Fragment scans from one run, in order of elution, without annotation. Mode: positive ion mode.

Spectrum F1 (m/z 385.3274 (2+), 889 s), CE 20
strong (>30%): 41.0380 184.0709 236.2350 264.2652
medium (5-30%): 45.0376 57.0677 60.0805 71.0846 82.0636 104.1053 109.0620 124.9983 216.9751 220.8363 237.0911 248.1515 297.7966 301.2376 304.1252 368.3802

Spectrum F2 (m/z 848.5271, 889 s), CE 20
strong (>30%): 146.9828 184.0699 575.4911 597.4803 721.4727 780.5382 780.5645 781.5472 829.4271 848.5320
medium (5-30%): 320.2643 467.2472 478.3304 538.1513 572.9733 576.4921 577.4998 605.3473 625.5005 626.6220 658.3923 664.5576 668.5249 783.5638 788.4812 789.5009 790.6158 846.9404

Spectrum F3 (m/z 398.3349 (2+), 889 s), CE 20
strong (>30%): 43.0533 45.0345 57.0684 86.0961 184.0697 264.2666
medium (5-30%): 41.0379 44.0485 51.0221 60.0782 71.0847 81.0336 87.0433 89.0572 91.0536 124.9943 147.0111 236.2358 238.9949 248.6341 250.1759 265.2673 272.1520 277.2495 319.1913 331.2315 474.2859 478.3241

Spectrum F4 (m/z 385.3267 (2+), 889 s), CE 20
strong (>30%): 43.0175 45.0322 57.0697 60.0450 60.0815 86.0945 126.0006 160.9726 184.0710 236.2331 262.2479 264.2612
medium (5-30%): 44.0838 54.4853 63.0787 75.4416 99.1827 106.8674 166.4440 184.1217 247.2384 262.9843 268.6036 272.1377 293.2798 340.3488 371.1694 387.1907

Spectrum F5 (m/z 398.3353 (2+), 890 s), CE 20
strong (>30%): 45.0330 184.0702 319.1860
medium (5-30%): 40.9613 43.0527 46.0677 54.0340 60.0427 60.0809 71.0845 73.0276 81.0676 89.0624 121.0624 124.9983 134.9999 183.1012 228.0217 243.1380 253.1573 262.2500 265.2730 317.0915 319.1037 320.1920 339.1794 447.3367 612.6053

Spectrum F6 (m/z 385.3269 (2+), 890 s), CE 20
strong (>30%): 41.0395 55.0599 57.0689 82.0641 124.9990 173.1305 184.0716 185.0553 262.2475 264.2643 327.1960 420.3003
medium (5-30%): 41.3992 62.2612 117.3914 119.5796 130.8467 139.7526 160.0553 168.4167 275.4314 330.1564 345.1330 346.5359 387.1566 387.2517 397.1073 405.1089

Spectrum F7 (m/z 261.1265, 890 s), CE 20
strong (>30%): 261.1253
medium (5-30%): 76.9604 182.0651 252.7354

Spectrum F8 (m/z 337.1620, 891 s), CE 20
strong (>30%): 43.0528 84.0957 143.1401 165.0553 184.1068 265.0656 277.8621 318.2288
medium (5-30%): 52.0649 207.9658 306.9554 314.6974

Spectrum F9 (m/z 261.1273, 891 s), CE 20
strong (>30%): 261.1259
medium (5-30%): 48.9972 53.0390 132.9587 170.0484 192.9215

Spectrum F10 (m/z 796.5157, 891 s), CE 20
strong (>30%): 184.0715
medium (5-30%): 50.1284 60.0442 109.0987 146.9798 222.2671 540.4604 575.4913 607.5734 758.5602 780.5388 781.5405 784.5746 794.5939 796.5144
weak (<5%): 110.1033 598.4767 603.5276 613.4579 623.4977 782.5339

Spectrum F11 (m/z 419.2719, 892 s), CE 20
strong (>30%): 419.2706
medium (5-30%): 79.0521 84.0928 142.0590 155.0123 168.0361 181.0486 183.0441 184.0688 303.2106 334.1669 409.3180
weak (<5%): 71.8820 96.1228 101.0065 143.8438 155.0289 158.9388 159.8237 159.9708 162.9435 240.1430 281.8064 291.9486 301.3308

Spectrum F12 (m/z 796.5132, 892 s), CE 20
strong (>30%): 184.0705
medium (5-30%): 71.0475 123.1130 146.9793 196.1730 528.3376 598.4853 605.5508 737.4409 758.5487 780.5411 782.5550 782.5888 794.5967 796.5104
weak (<5%): 162.9525 247.2388 575.4939 588.2433 624.5198 626.5744 652.5837 760.5667 780.5692 785.7094

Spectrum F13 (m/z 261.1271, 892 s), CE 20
strong (>30%): 181.0971 261.1258
medium (5-30%): 128.8873 223.1872

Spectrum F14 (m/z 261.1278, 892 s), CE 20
strong (>30%): 45.0323 52.9988
medium (5-30%): 74.9904 94.9216 127.8473 131.1058 220.0262

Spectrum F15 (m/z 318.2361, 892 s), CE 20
strong (>30%): 318.2351
medium (5-30%): 59.0312
weak (<5%): 95.0288 147.1558 169.9213 301.2817 316.0986

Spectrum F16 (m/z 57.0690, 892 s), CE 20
strong (>30%): 56.9418

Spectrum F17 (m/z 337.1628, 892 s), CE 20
strong (>30%): 67.0542 109.0983 124.9986 135.1152 157.0161 213.8665
medium (5-30%): 99.0949 107.9980 137.8306 179.8304 194.0102 232.2014 256.2456 304.0174 306.3004 306.8012 316.3054 321.0865 330.8708 334.6611

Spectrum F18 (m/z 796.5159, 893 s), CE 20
strong (>30%): 184.0701
medium (5-30%): 55.7291 86.0945 144.9959 146.9802 162.9528 345.1074 371.1519 398.0601 542.3115 600.4960 604.5253 611.4469 625.5688 626.5096 649.8989 650.5158 705.7491 737.5507 777.5800 780.5580 781.5378 781.7033 782.5522 783.5689 784.5754 787.4803 796.5125

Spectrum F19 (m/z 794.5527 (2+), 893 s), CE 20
strong (>30%): 146.9803 184.0716
medium (5-30%): 43.0548 109.0999 207.9998 309.2752 310.3047 375.2474 467.2440 575.4946 597.4734 597.5317 602.5013 607.5571 649.4999 721.4681 727.5665 780.5459 781.5399 782.5542 796.5209 796.5695 796.6404 806.1664 806.5574 808.5739 809.5820 809.6344

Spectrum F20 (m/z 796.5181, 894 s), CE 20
strong (>30%): 184.0701
medium (5-30%): 41.0388 69.0701 86.0933 107.0839 125.1569 185.0731 185.1315 301.2075 502.3182 575.4982 597.4824 602.5121 603.5289 627.5285 627.5810 632.7863 648.5637 661.5438 737.4344 749.5008 758.5590 760.5813 780.5391 781.5428 782.5566 794.5889 796.5170

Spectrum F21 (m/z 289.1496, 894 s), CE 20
strong (>30%): 43.0534 121.1005 226.1033 247.9455 289.1532
medium (5-30%): 46.0505 73.8920 85.9329 206.7843 247.0260 276.0996

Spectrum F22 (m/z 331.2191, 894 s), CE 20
strong (>30%): 145.0980 204.0726 331.2153
medium (5-30%): 84.0320 120.8617 137.0880 160.9105 186.9777 193.1879 206.7843 218.9600 227.1541 262.8900 301.2817 314.2904

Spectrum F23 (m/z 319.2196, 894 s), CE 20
strong (>30%): 123.9252 319.2176
medium (5-30%): 64.0410 92.0917 184.9886 191.2268 304.7838

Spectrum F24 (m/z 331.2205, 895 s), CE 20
strong (>30%): 43.0578 294.3145 331.2198
medium (5-30%): 55.0320 57.0699 150.9122 177.0901 190.8255 246.2244 273.8842 312.7375 320.0791

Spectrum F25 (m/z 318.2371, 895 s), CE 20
strong (>30%): 159.9531 199.8923 318.2344
medium (5-30%): 58.0310 70.9999 100.8707 171.8732 215.7759 251.8017 259.2129 300.3712

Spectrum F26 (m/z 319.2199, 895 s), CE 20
strong (>30%): 55.0527 57.0665 90.0620 319.2204
medium (5-30%): 224.8080 225.1899 229.9985

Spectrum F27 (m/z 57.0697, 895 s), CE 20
strong (>30%): 43.9733 45.2921 52.5605 54.7176

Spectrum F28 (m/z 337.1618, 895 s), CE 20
strong (>30%): 43.0537 72.0818 115.9400 125.0948 132.0520 197.0827 303.3009 321.3197
medium (5-30%): 49.6596 59.5554 84.2901 98.3001 148.1088 149.1059 186.1833 224.5865 249.3660 250.6209 317.0214 321.5852

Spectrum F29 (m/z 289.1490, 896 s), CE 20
strong (>30%): 121.0624 123.9812 270.1513
medium (5-30%): 55.9428 123.8975 185.0912 237.0912 278.8643 282.3238 285.2044

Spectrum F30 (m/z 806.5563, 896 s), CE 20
strong (>30%): 184.0715 806.5543
medium (5-30%): 86.1008 109.0998 136.0468 146.9812 163.1455 240.0946 529.2013 590.2584 601.5067 603.5228 605.5453 614.6072 623.4955 624.4886 624.5674 625.5167 626.5699 626.5900 722.4689 747.4833 749.4943 780.5375 803.5182 804.5277 804.5563 804.5659

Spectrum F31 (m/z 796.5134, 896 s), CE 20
strong (>30%): 184.0701
medium (5-30%): 56.0472 104.1058 123.1163 146.9798 166.0594 184.0936 185.0764 253.1997 502.3145 514.4550 523.2480 575.4774 605.5448 614.5132 625.5137 697.8921 722.5213 723.4722 776.5779 780.5319 780.5615 781.5418 782.5493 792.2034 794.5532 794.5959 796.5112

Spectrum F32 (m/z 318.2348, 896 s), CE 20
strong (>30%): 318.2372
medium (5-30%): 81.0166 96.1136 133.0892 243.2119 287.2285 312.8321

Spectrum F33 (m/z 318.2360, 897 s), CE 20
strong (>30%): 318.2339
medium (5-30%): 248.1610 268.8922 271.0045

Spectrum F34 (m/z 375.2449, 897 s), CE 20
strong (>30%): 375.2450
medium (5-30%): 43.0576 135.0419 184.0696 194.1155 260.8145 296.1204
weak (<5%): 79.0747 84.9103 132.1047 211.0350 257.1774 271.0873 302.3685

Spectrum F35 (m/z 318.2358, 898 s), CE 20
strong (>30%): 59.0302 84.0781 207.1093 318.2343
medium (5-30%): 64.0184 124.9775 135.0437 153.1471 167.0285 232.9685 312.3152

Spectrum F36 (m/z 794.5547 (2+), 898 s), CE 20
strong (>30%): 146.9801 184.0707 780.5428 781.5435 796.5142
medium (5-30%): 43.0528 124.9953 162.9548 243.1460 321.0359 445.1865 573.8997 576.5037 597.4733 758.5566 759.5730 776.5747 782.5396 784.5745 792.5646 794.5656 796.5710 796.6129 797.5178 806.5571 808.5737 810.6470 855.0007

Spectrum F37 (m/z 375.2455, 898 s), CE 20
strong (>30%): 375.2444
medium (5-30%): 132.0992 248.1020 343.1095
weak (<5%): 50.9695 71.9700 87.0086 88.0114 145.1891 170.9514 215.7759 219.1319 222.2654 232.1416 236.8081 239.1844 245.2703 281.9964 296.1211 298.1471 336.1464

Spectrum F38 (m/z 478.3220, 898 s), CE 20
strong (>30%): 44.0483 136.1199 197.0165 339.2827 401.0985 424.8017
medium (5-30%): 72.0873 84.0464 170.1631 199.2124 227.9247 249.1898 334.3564 338.6899 378.3660 410.7785

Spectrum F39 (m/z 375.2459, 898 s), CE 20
strong (>30%): 375.2449
medium (5-30%): 123.0398 165.0160 204.0020 212.0380 224.8359 296.1216
weak (<5%): 70.0638 102.8855 108.9573 109.9934 133.1745 220.0846 220.1009 243.9826 247.0752 283.8046 287.1564 294.1083 301.7184 310.0085 317.1986 322.0166 337.9094 357.3629 367.0544

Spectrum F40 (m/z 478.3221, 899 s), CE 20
strong (>30%): 45.0534 136.9295 154.9869 165.1265 307.1399 339.2889 341.1713 461.2185 478.3223
medium (5-30%): 44.9648 133.1581 253.3104 254.1566 256.0293 324.8772 393.7506 406.3404 434.3685 441.4068 456.0860 456.4250

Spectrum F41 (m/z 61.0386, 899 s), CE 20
strong (>30%): 44.0119

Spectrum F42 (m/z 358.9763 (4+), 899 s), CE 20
strong (>30%): 116.0514 123.4239 228.1005 299.3890 358.9746 361.2253
medium (5-30%): 50.2762 54.4946 68.5840 78.0646 86.5050 116.9559 136.9904 247.5253 257.4547 281.1156 287.2892 291.2267 314.0731 325.7957 338.4556 382.8305 389.4274 410.5492 426.1075 715.1972 738.8054 760.5067

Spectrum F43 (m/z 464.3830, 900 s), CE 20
strong (>30%): 464.3850
medium (5-30%): 69.0689 126.0019 222.0874 246.2168 286.1313 298.8314 354.1875 366.0939 387.0735
weak (<5%): 48.9478 83.9974 105.9789 149.1319 184.1686 202.1055 217.0291 217.9098 298.9292 308.6871 371.0157 374.8462 384.6624 430.6878 459.0277

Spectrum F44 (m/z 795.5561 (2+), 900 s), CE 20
strong (>30%): 184.0706 780.5406
medium (5-30%): 57.0332 124.9972 146.9791 191.9991 530.3661 575.4976 576.5026 577.5118 583.5020 597.4792 623.4977 624.5543 625.5055 652.5967 758.5590 780.5791 781.5435 784.5725 797.5102 798.5336 799.6539 806.5526 808.5654 809.6453 810.5834 813.5166

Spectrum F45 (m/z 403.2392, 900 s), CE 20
strong (>30%): 202.9983 216.0488 287.2300 403.2403
medium (5-30%): 44.9447 94.9920 141.8264 174.2054 178.7886 184.0706 184.1686 186.0808 191.1399 203.9984 210.0197 215.0656 247.0717 262.0556 262.2536 304.0550 358.2191 363.8814 394.1124

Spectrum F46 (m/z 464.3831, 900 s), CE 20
strong (>30%): 464.3805
medium (5-30%): 62.9812 112.9872 140.9924 184.0709 303.2187 312.2349 325.1072 337.1563 359.1951 376.2079 387.0761 405.0872 449.7105 459.0415
weak (<5%): 45.9673 49.9169 51.0155 70.8966 84.0320 136.8286 147.0471 266.9832 395.2990

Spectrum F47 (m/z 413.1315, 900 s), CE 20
strong (>30%): 98.9841 133.0851 142.9444 145.0998 160.9479 183.0099 184.0732 201.1641 227.1257 237.1810 278.2791 319.1890 345.2068 371.1552 378.4019
medium (5-30%): 74.9768 101.9058 121.8903 137.0291 164.0167 179.2029 189.8773 194.0868 227.8772 250.0042 256.9959 260.1893 367.4039

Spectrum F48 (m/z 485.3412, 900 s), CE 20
strong (>30%): 45.0338 53.0366 71.0899 133.0832 136.0466 291.2267
medium (5-30%): 68.0189 71.0767 81.9701 105.1182 108.0274 167.0960 169.1008 177.1114 184.1409 216.8320 255.0394 258.9144 277.1034 279.3002 301.1453 318.7476 327.2010 351.9050 356.7214 358.7572 478.3337 480.3325

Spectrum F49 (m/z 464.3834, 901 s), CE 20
strong (>30%): 464.3823
medium (5-30%): 355.2084 366.1012 385.2892 387.0769 405.0930
weak (<5%): 265.2679 270.2392 331.1024 457.3926

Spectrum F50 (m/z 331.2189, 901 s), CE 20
strong (>30%): 43.0544 297.2610 331.2182
medium (5-30%): 67.8907 203.9733 225.2654 248.2429 326.7354

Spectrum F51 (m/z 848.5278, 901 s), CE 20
strong (>30%): 597.4755 721.4666 780.5438 848.5291
medium (5-30%): 57.0310 71.0844 146.9801 162.9521 184.0692 190.9983 239.2350 270.0382 315.1853 326.9177 427.2508 502.3176 575.4965 593.5386 598.4755 665.5011 667.5787 668.5750 722.5753 749.4388 782.5547 810.6505 846.6271 846.6577

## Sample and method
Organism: Homo sapiens
Acquired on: Bruker TIMS tof MS
Study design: Evaluates filter aided sample preparation (FASP) as a way to isolate both protein and metabolite fractions from one urine sample. Metabolite profiles of FASP filtrate and FASP residue (concentrate) are compared with untreated raw urine by LC-MS.
Run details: extract: FASP filtrate; material: urine; chromatography: Reversed phase; Bruker Intensity Solo 1.8 C18-2 (2.1 × 100 mm 1.8 μm 90 Å); factor: Metabolite peak Area
Dataset: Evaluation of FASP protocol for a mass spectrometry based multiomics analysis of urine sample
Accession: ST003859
